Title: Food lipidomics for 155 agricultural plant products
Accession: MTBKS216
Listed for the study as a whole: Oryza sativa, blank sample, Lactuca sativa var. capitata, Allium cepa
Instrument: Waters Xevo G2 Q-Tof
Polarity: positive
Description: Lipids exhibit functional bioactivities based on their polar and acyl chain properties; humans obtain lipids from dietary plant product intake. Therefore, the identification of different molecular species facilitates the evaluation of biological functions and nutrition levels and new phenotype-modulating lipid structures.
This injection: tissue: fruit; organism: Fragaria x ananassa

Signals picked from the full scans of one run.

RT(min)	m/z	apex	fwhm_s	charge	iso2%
5.28	757.563	9.2e2	6	-	-
5.28	663.570	6.8e2	4	-	-
5.28	931.774	4.7e2	4	-	-
5.28	690.510	4.1e2	3	-	-
5.28	641.514	3.3e2	3	-	-
5.29	761.595	8.2e2	5	-	-
5.29	882.645	7.3e2	6	-	-
5.29	800.656	3.4e2	4	-	-
5.29	897.595	3.4e2	2	-	-
5.29	719.594	2.7e2	2	-	-
5.30	169.132	6.0e2	7	-	-
5.30	781.571	4.8e2	7	-	-
5.30	931.735	3.8e2	4	-	-
5.30	887.573	3.4e2	4	-	-
5.30	952.598	2.3e2	5	-	-
5.30	151.128	2.3e2	6	-	-
5.30	891.752	2.2e2	3	-	-
5.31	171.143	4.9e2	5	-	-
5.31	156.138	3.0e2	7	-	-
5.31	151.124	2.7e2	5	-	-
5.33	624.560	7.3e2	5	-	-
5.33	924.718	6.6e2	3	1	-
5.33	586.542	6.0e2	5	-	-
5.33	883.653	4.1e2	3	-	-
5.33	155.114	2.8e2	4	-	-
5.33	690.483	2.7e2	5	-	-
5.34	858.733	9.9e2	4	-	-
5.34	688.515	3.8e2	5	-	-
5.34	790.604	2.6e2	9	-	-
5.34	940.738	2.5e2	5	-	-
5.35	714.517	5.8e2	6	-	-
5.35	169.135	5.8e2	4	-	-
5.35	816.653	5.0e2	4	-	-
5.35	183.147	3.7e2	9	-	-
5.35	712.485	3.3e2	10	-	-
5.35	925.751	3.1e2	2	-	-
5.35	909.704	2.8e2	3	-	-
5.35	716.560	2.7e2	5	-	-
5.36	789.636	9.8e2	4	-	-
5.36	894.719	8.3e2	4	-	-
